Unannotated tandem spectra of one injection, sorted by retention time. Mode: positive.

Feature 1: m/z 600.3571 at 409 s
| m/z | rel. int. |
|---|---|
| 577.3419 | 100 |
| 595.3533 | 39 |
| 578.3445 | 33 |
| 559.3297 | 27 |
| 596.3533 | 16 |
| 560.3344 | 14 |
| 579.3533 | 6 |

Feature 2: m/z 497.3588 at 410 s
| m/z | rel. int. |
|---|---|
| 184.0736 | 100 |
| 104.1074 | 26 |
| 497.3599 | 25 |
| 86.0976 | 9 |
| 125.0008 | 7 |
| 478.3260 | 7 |
| 185.0769 | 4 |
| 313.2690 | 4 |

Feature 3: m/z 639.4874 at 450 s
| m/z | rel. int. |
|---|---|
| 357.2316 | 100 |
| 339.2207 | 78 |
| 375.2392 | 28 |
| 321.2135 | 27 |
| 358.2365 | 19 |
| 639.4801 | 18 |
| 340.2278 | 14 |
| 376.2410 | 11 |
| 322.2135 | 6 |
| 241.9975 | 6 |
| 359.2403 | 4 |
| 345.2388 | 3 |

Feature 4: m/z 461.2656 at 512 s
| m/z | rel. int. |
|---|---|
| 165.0909 | 100 |
| 341.3050 | 21 |
| 461.2647 | 21 |
| 427.3613 | 11 |
| 203.1046 | 10 |
| 191.1080 | 10 |
| 205.1241 | 10 |
| 166.0934 | 9 |
| 195.0049 | 9 |
| 120.9662 | 8 |
| 149.0985 | 8 |
| 163.1126 | 8 |
| 189.0927 | 7 |
| 219.1338 | 7 |

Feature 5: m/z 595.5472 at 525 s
| m/z | rel. int. |
|---|---|
| 595.5440 | 100 |
| 577.5399 | 27 |
| 578.5396 | 12 |
| 325.2560 | 9 |
| 99.0642 | 6 |
| 343.2689 | 6 |
| 131.0898 | 5 |
| 184.8896 | 5 |
| 579.5504 | 5 |
| 331.3016 | 4 |
| 314.2869 | 4 |
| 326.2605 | 4 |
| 111.1182 | 4 |
| 97.1023 | 4 |

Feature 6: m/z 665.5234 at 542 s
| m/z | rel. int. |
|---|---|
| 524.5021 | 100 |
| 525.5056 | 40 |
| 312.2886 | 11 |
| 526.5122 | 9 |
| 121.0141 | 8 |
| 171.0134 | 7 |
| 294.2790 | 7 |
| 506.4878 | 6 |
| 391.2957 | 5 |
| 663.4285 | 5 |
| 137.0105 | 5 |
| 643.5906 | 4 |

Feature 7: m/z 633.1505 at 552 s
| m/z | rel. int. |
|---|---|
| 633.1493 | 100 |
| 357.0686 | 10 |
| 223.0636 | 9 |
| 356.0731 | 8 |
| 355.0727 | 8 |
| 225.0458 | 4 |
| 285.0099 | 4 |
| 299.0638 | 4 |
| 287.0144 | 4 |
| 301.0576 | 4 |
| 373.1017 | 3 |
| 361.0213 | 2 |
| 358.0611 | 2 |
| 371.1015 | 2 |

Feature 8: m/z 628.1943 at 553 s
| m/z | rel. int. |
|---|---|
| 355.0703 | 100 |
| 223.0640 | 49 |
| 299.0616 | 38 |
| 285.0111 | 31 |
| 356.0704 | 27 |
| 359.0320 | 18 |
| 357.0690 | 18 |
| 281.0492 | 17 |
| 267.0003 | 17 |
| 371.0974 | 17 |
| 224.0639 | 16 |
| 225.0446 | 16 |
| 341.0205 | 15 |
| 73.0474 | 11 |

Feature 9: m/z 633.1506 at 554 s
| m/z | rel. int. |
|---|---|
| 633.1482 | 100 |
| 357.0742 | 19 |
| 223.0652 | 10 |
| 355.0686 | 9 |
| 301.0634 | 7 |
| 299.0611 | 6 |
| 285.0081 | 5 |
| 227.0400 | 5 |
| 361.0289 | 5 |
| 149.0474 | 4 |
| 287.0049 | 4 |
| 356.0687 | 4 |
| 329.2434 | 4 |
| 268.9979 | 4 |

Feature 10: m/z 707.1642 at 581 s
| m/z | rel. int. |
|---|---|
| 707.1687 | 100 |
| 357.0690 | 9 |
| 355.0727 | 8 |
| 356.0714 | 4 |
| 361.0258 | 4 |
| 301.0597 | 3 |
| 223.0653 | 3 |
| 281.0511 | 3 |
| 299.0600 | 3 |
| 285.0125 | 3 |
| 430.0920 | 2 |
| 358.0677 | 2 |
| 373.0998 | 2 |
| 287.0045 | 2 |

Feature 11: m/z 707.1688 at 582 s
| m/z | rel. int. |
|---|---|
| 707.1665 | 100 |
| 357.0683 | 7 |
| 356.0780 | 5 |
| 361.0280 | 5 |
| 225.0625 | 5 |
| 301.0611 | 4 |
| 299.0592 | 4 |
| 223.0662 | 4 |
| 355.0664 | 4 |
| 359.0296 | 3 |
| 224.0635 | 3 |
| 302.0609 | 3 |
| 343.0140 | 3 |
| 360.0320 | 2 |

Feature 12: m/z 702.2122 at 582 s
| m/z | rel. int. |
|---|---|
| 355.0715 | 100 |
| 285.0099 | 46 |
| 356.0727 | 39 |
| 299.0627 | 38 |
| 223.0642 | 36 |
| 359.0296 | 29 |
| 429.0920 | 27 |
| 371.1023 | 27 |
| 341.0170 | 22 |
| 281.0501 | 22 |
| 266.9991 | 19 |
| 357.0653 | 18 |
| 360.0351 | 16 |
| 149.0467 | 16 |

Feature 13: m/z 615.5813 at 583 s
| m/z | rel. int. |
|---|---|
| 615.5801 | 100 |
| 284.8169 | 5 |

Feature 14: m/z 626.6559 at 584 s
| m/z | rel. int. |
|---|---|
| 623.0307 | 100 |
| 624.0330 | 77 |
| 541.0125 | 14 |
| 625.0381 | 8 |
| 542.0184 | 7 |
| 559.0201 | 6 |
| 478.9909 | 6 |
| 394.9709 | 6 |
| 414.9830 | 5 |
| 540.0180 | 4 |
| 190.9024 | 4 |
| 246.9262 | 4 |
| 413.9764 | 4 |
| 331.9500 | 4 |

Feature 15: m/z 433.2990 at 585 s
| m/z | rel. int. |
|---|---|
| 179.0020 | 100 |
| 229.0024 | 64 |
| 213.0052 | 57 |
| 197.0116 | 54 |
| 194.9961 | 53 |
| 180.9818 | 42 |
| 198.9923 | 42 |
| 164.9853 | 41 |
| 214.9886 | 40 |
| 196.9758 | 34 |
| 210.9904 | 27 |
| 195.9980 | 23 |
| 247.0121 | 15 |
| 433.2944 | 14 |

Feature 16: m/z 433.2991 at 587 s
| m/z | rel. int. |
|---|---|
| 179.0022 | 100 |
| 194.9964 | 90 |
| 213.0079 | 68 |
| 228.9997 | 58 |
| 197.0128 | 53 |
| 180.9802 | 53 |
| 164.9867 | 51 |
| 214.9858 | 47 |
| 210.9914 | 36 |
| 196.9806 | 28 |
| 198.9900 | 26 |
| 195.9941 | 23 |
| 180.0009 | 21 |
| 198.0115 | 20 |

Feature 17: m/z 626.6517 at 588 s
| m/z | rel. int. |
|---|---|
| 623.0299 | 100 |
| 624.0337 | 63 |
| 541.0062 | 23 |
| 542.0110 | 12 |
| 190.9020 | 9 |
| 625.0394 | 8 |
| 622.0264 | 7 |
| 560.0320 | 7 |
| 291.9365 | 6 |
| 351.9632 | 6 |
| 478.9894 | 5 |
| 540.0181 | 4 |
| 476.9868 | 4 |
| 540.9615 | 4 |

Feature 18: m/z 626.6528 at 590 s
| m/z | rel. int. |
|---|---|
| 623.0319 | 100 |
| 624.0333 | 74 |
| 541.0085 | 19 |
| 625.0419 | 15 |
| 477.9912 | 10 |
| 190.9023 | 6 |
| 476.9950 | 6 |
| 282.2795 | 5 |
| 559.0159 | 5 |
| 540.0101 | 5 |
| 542.0097 | 4 |
| 274.9294 | 4 |
| 479.9871 | 4 |
| 393.9745 | 4 |

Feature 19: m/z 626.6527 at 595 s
| m/z | rel. int. |
|---|---|
| 623.0323 | 100 |
| 624.0333 | 71 |
| 541.0101 | 11 |
| 625.0360 | 8 |
| 559.0222 | 7 |
| 478.9988 | 7 |
| 560.0179 | 7 |
| 622.0305 | 7 |
| 542.0123 | 6 |
| 393.9720 | 6 |
| 190.9048 | 6 |
| 540.0117 | 5 |
| 125.9912 | 4 |
| 395.9665 | 4 |

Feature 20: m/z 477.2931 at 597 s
| m/z | rel. int. |
|---|---|
| 253.0434 | 100 |
| 309.1055 | 54 |
| 365.1680 | 24 |
| 147.1162 | 14 |
| 254.0484 | 11 |
| 366.1742 | 9 |
| 461.2617 | 7 |
| 271.0532 | 6 |
| 91.0530 | 6 |
| 251.0440 | 6 |
| 307.1085 | 5 |
| 310.1087 | 5 |
| 327.1126 | 4 |
| 153.0061 | 4 |

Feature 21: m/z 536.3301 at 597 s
| m/z | rel. int. |
|---|---|
| 282.2800 | 100 |
| 253.0432 | 90 |
| 309.1052 | 84 |
| 365.1678 | 80 |
| 499.2774 | 20 |
| 281.2961 | 20 |
| 299.3058 | 17 |
| 283.2842 | 17 |
| 310.1082 | 15 |
| 366.1703 | 12 |
| 421.2348 | 12 |
| 254.0439 | 10 |
| 383.1771 | 9 |
| 147.1182 | 8 |

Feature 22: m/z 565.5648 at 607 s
| m/z | rel. int. |
|---|---|
| 282.2800 | 100 |
| 310.3133 | 73 |
| 327.3369 | 27 |
| 281.2946 | 22 |
| 311.3149 | 18 |
| 283.2819 | 17 |
| 309.3351 | 15 |
| 299.3048 | 12 |
| 565.5721 | 11 |
| 328.3423 | 8 |

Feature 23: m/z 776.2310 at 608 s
| m/z | rel. int. |
|---|---|
| 355.0706 | 100 |
| 299.0624 | 52 |
| 356.0710 | 38 |
| 359.0305 | 35 |
| 223.0656 | 33 |
| 371.0996 | 32 |
| 429.0885 | 30 |
| 357.0695 | 26 |
| 285.0085 | 21 |
| 341.0178 | 20 |
| 281.0500 | 19 |
| 360.0319 | 16 |
| 372.1003 | 15 |
| 373.1022 | 14 |

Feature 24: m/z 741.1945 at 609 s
| m/z | rel. int. |
|---|---|
| 299.0626 | 100 |
| 281.0505 | 56 |
| 359.0284 | 52 |
| 149.0451 | 39 |
| 239.0951 | 33 |
| 221.0850 | 31 |
| 225.0450 | 30 |
| 415.0383 | 28 |
| 147.0665 | 27 |
| 341.0178 | 24 |
| 167.0558 | 23 |
| 300.0642 | 22 |
| 416.0352 | 22 |
| 355.0721 | 21 |

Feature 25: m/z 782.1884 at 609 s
| m/z | rel. int. |
|---|---|
| 782.1888 | 100 |
| 356.0721 | 12 |
| 357.0730 | 11 |
| 355.0695 | 10 |
| 358.0724 | 10 |
| 371.1009 | 6 |
| 359.0254 | 5 |
| 432.0805 | 5 |
| 300.0607 | 4 |
| 360.0308 | 4 |
| 359.0634 | 4 |
| 361.0333 | 4 |
| 299.0616 | 3 |
| 301.0583 | 3 |

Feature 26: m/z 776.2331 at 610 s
| m/z | rel. int. |
|---|---|
| 355.0699 | 100 |
| 359.0299 | 36 |
| 299.0611 | 33 |
| 223.0644 | 28 |
| 356.0728 | 28 |
| 357.0678 | 25 |
| 371.1003 | 24 |
| 429.0883 | 20 |
| 285.0116 | 18 |
| 341.0175 | 18 |
| 300.0630 | 18 |
| 281.0500 | 16 |
| 266.9987 | 15 |
| 430.0920 | 14 |

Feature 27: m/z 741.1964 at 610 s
| m/z | rel. int. |
|---|---|
| 299.0627 | 100 |
| 281.0517 | 54 |
| 359.0269 | 38 |
| 239.0963 | 35 |
| 341.0175 | 29 |
| 415.0362 | 28 |
| 167.0547 | 26 |
| 149.0454 | 26 |
| 355.0702 | 24 |
| 300.0613 | 22 |
| 344.9767 | 20 |
| 433.2964 | 19 |
| 301.0623 | 18 |
| 221.0832 | 17 |

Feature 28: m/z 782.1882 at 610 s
| m/z | rel. int. |
|---|---|
| 782.1884 | 100 |
| 357.0688 | 11 |
| 223.0645 | 10 |
| 355.0729 | 9 |
| 361.0285 | 9 |
| 373.1101 | 8 |
| 224.0644 | 7 |
| 356.0699 | 6 |
| 301.0550 | 6 |
| 358.0711 | 5 |
| 285.0095 | 5 |
| 283.0522 | 4 |
| 300.0587 | 4 |
| 359.0220 | 4 |

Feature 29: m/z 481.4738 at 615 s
| m/z | rel. int. |
|---|---|
| 226.2182 | 100 |
| 282.2795 | 89 |
| 198.1859 | 28 |
| 310.3113 | 27 |
| 225.2342 | 25 |
| 299.3048 | 20 |
| 283.2845 | 20 |
| 243.2435 | 11 |
| 227.2237 | 10 |
| 281.2928 | 8 |
| 244.2470 | 8 |
| 327.3345 | 6 |
| 284.2873 | 6 |
| 300.3089 | 5 |

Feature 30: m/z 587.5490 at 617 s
| m/z | rel. int. |
|---|---|
| 587.5485 | 100 |
| 558.0194 | 4 |

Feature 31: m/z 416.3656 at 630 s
| m/z | rel. int. |
|---|---|
| 151.0753 | 100 |
| 150.0689 | 32 |
| 416.3636 | 27 |
| 191.1076 | 19 |
| 152.0775 | 19 |
| 177.0916 | 14 |
| 163.0767 | 8 |
| 95.0861 | 7 |
| 159.0832 | 7 |
| 123.0767 | 6 |
| 122.0746 | 5 |
| 163.1113 | 4 |
| 164.0834 | 4 |
| 108.0420 | 4 |

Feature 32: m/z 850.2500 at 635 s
| m/z | rel. int. |
|---|---|
| 355.0705 | 100 |
| 371.1014 | 46 |
| 356.0705 | 36 |
| 299.0622 | 34 |
| 223.0636 | 27 |
| 359.0273 | 25 |
| 429.0893 | 23 |
| 285.0109 | 21 |
| 357.0692 | 19 |
| 341.0176 | 15 |
| 445.1205 | 15 |
| 372.1019 | 13 |
| 430.0907 | 13 |
| 373.0983 | 12 |

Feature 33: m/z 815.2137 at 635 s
| m/z | rel. int. |
|---|---|
| 355.0704 | 100 |
| 299.0615 | 58 |
| 281.0507 | 38 |
| 239.0958 | 34 |
| 356.0690 | 31 |
| 285.0094 | 25 |
| 225.0428 | 22 |
| 359.0267 | 20 |
| 357.0672 | 19 |
| 300.0644 | 18 |
| 221.0853 | 17 |
| 149.0428 | 16 |
| 415.0357 | 14 |
| 167.0559 | 14 |

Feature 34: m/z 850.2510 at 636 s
| m/z | rel. int. |
|---|---|
| 355.0702 | 100 |
| 371.1005 | 33 |
| 359.0280 | 30 |
| 299.0638 | 30 |
| 356.0710 | 27 |
| 429.0892 | 24 |
| 223.0641 | 20 |
| 357.0671 | 17 |
| 281.0522 | 17 |
| 372.0978 | 15 |
| 285.0112 | 15 |
| 341.0188 | 12 |
| 225.0428 | 11 |
| 445.1201 | 11 |

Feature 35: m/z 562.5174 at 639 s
| m/z | rel. int. |
|---|---|
| 282.2798 | 100 |
| 310.3116 | 82 |
| 327.3372 | 23 |
| 299.3064 | 20 |
| 281.2950 | 15 |
| 309.3279 | 14 |
| 283.2824 | 14 |
| 264.2686 | 11 |
| 311.3162 | 10 |
| 559.5088 | 3 |
| 265.2719 | 3 |

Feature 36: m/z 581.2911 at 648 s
| m/z | rel. int. |
|---|---|
| 452.3620 | 100 |
| 453.3618 | 29 |
| 186.0646 | 12 |
| 282.2787 | 10 |
| 454.3658 | 7 |
| 226.9844 | 7 |
| 306.2787 | 7 |
| 324.2898 | 6 |
| 558.0228 | 6 |
| 297.2890 | 6 |
| 310.3217 | 5 |
| 225.9915 | 5 |
| 241.9834 | 5 |

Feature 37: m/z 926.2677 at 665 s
| m/z | rel. int. |
|---|---|
| 355.0705 | 100 |
| 371.1024 | 43 |
| 359.0273 | 38 |
| 356.0718 | 36 |
| 429.0888 | 31 |
| 299.0615 | 26 |
| 223.0630 | 22 |
| 281.0498 | 19 |
| 341.0203 | 17 |
| 430.0901 | 17 |
| 445.1180 | 16 |
| 357.0684 | 16 |
| 285.0084 | 13 |
| 372.1013 | 13 |

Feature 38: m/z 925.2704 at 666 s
| m/z | rel. int. |
|---|---|
| 355.0701 | 100 |
| 922.0099 | 74 |
| 371.1016 | 45 |
| 359.0288 | 41 |
| 429.0865 | 36 |
| 356.0721 | 30 |
| 923.0121 | 22 |
| 299.0648 | 21 |
| 357.0666 | 19 |
| 341.0162 | 18 |
| 223.0637 | 17 |
| 430.0925 | 16 |
| 285.0093 | 16 |
| 445.1207 | 15 |

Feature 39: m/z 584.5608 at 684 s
| m/z | rel. int. |
|---|---|
| 264.2706 | 100 |
| 236.2357 | 38 |
| 265.2726 | 32 |
| 252.2729 | 32 |
| 117.9580 | 30 |
| 282.2831 | 23 |
| 558.0208 | 23 |
| 566.5476 | 21 |
| 224.2396 | 14 |
| 280.2624 | 12 |
| 582.3694 | 11 |
| 115.9597 | 10 |

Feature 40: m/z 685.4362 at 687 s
| m/z | rel. int. |
|---|---|
| 685.4362 | 100 |
| 117.9588 | 1 |

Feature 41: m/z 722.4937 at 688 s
| m/z | rel. int. |
|---|---|
| 685.4377 | 100 |
| 551.3291 | 36 |
| 607.3907 | 31 |
| 495.2668 | 31 |
| 686.4399 | 31 |
| 663.4531 | 20 |
| 552.3347 | 15 |
| 664.4581 | 13 |
| 608.3969 | 12 |
| 496.2751 | 8 |
| 439.2035 | 8 |
| 609.3972 | 3 |

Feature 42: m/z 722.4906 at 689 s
| m/z | rel. int. |
|---|---|
| 685.4356 | 100 |
| 686.4430 | 35 |
| 551.3282 | 34 |
| 607.3931 | 30 |
| 495.2676 | 29 |
| 663.4549 | 24 |
| 608.3936 | 12 |
| 552.3359 | 11 |
| 664.4539 | 10 |
| 496.2711 | 9 |
| 439.1997 | 6 |
| 440.2136 | 3 |

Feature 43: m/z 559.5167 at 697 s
| m/z | rel. int. |
|---|---|
| 559.5157 | 100 |
| 115.9635 | 4 |

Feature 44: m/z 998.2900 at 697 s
| m/z | rel. int. |
|---|---|
| 355.0685 | 100 |
| 371.1021 | 56 |
| 356.0712 | 41 |
| 429.0910 | 34 |
| 445.1165 | 33 |
| 299.0654 | 30 |
| 281.0505 | 24 |
| 359.0283 | 21 |
| 372.1004 | 20 |
| 357.0658 | 19 |
| 431.0849 | 16 |
| 285.0110 | 16 |
| 373.0953 | 16 |
| 225.0446 | 15 |

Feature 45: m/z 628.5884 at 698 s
| m/z | rel. int. |
|---|---|
| 610.5756 | 100 |
| 282.2796 | 99 |
| 264.2716 | 52 |
| 300.2912 | 43 |
| 611.5795 | 30 |
| 265.2547 | 26 |
| 592.5640 | 21 |
| 628.5862 | 21 |
| 310.3138 | 12 |
| 593.5715 | 12 |
| 252.2713 | 12 |
| 328.3224 | 11 |
| 612.5867 | 10 |
| 270.2816 | 8 |

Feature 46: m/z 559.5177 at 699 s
| m/z | rel. int. |
|---|---|
| 559.5182 | 100 |
| 225.0452 | 1 |

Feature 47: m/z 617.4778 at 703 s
| m/z | rel. int. |
|---|---|
| 559.5168 | 100 |
| 540.0062 | 76 |
| 560.5204 | 37 |
| 558.0150 | 24 |
| 615.5807 | 21 |
| 477.9865 | 21 |
| 475.9917 | 16 |
| 393.9808 | 16 |
| 415.9710 | 15 |
| 413.9767 | 14 |
| 455.9921 | 12 |
| 561.5217 | 7 |
| 331.9604 | 7 |
| 457.9872 | 5 |

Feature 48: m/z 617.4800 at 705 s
| m/z | rel. int. |
|---|---|
| 540.0074 | 100 |
| 559.5175 | 94 |
| 477.9872 | 40 |
| 560.5189 | 34 |
| 615.5714 | 26 |
| 558.0140 | 25 |
| 393.9702 | 24 |
| 475.9886 | 22 |
| 455.9921 | 20 |
| 415.9720 | 12 |
| 413.9813 | 11 |
| 331.9557 | 10 |
| 414.9665 | 9 |
| 351.9601 | 9 |

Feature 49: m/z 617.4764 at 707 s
| m/z | rel. int. |
|---|---|
| 559.5179 | 100 |
| 540.0059 | 87 |
| 615.5792 | 36 |
| 558.0118 | 35 |
| 477.9912 | 35 |
| 560.5213 | 33 |
| 475.9970 | 23 |
| 331.9533 | 19 |
| 455.9893 | 17 |
| 457.9799 | 13 |
| 393.9722 | 13 |
| 415.9776 | 13 |
| 413.9760 | 12 |
| 373.9666 | 9 |

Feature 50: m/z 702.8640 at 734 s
| m/z | rel. int. |
|---|---|
| 226.9523 | 100 |
| 158.9651 | 30 |
| 362.9274 | 13 |
| 90.9778 | 13 |
| 430.9109 | 8 |
| 227.9549 | 7 |
| 280.8961 | 7 |
| 294.9355 | 5 |
| 282.8953 | 4 |

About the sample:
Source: Acinonyx jubatus
Instrument: maXis
Preparation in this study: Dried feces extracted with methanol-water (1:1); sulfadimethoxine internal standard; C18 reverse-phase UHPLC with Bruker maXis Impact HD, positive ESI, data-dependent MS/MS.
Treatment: original diet (Special Beef)
Material: feces
Method: C18 positive ESI maXis
Health: healthy
Title: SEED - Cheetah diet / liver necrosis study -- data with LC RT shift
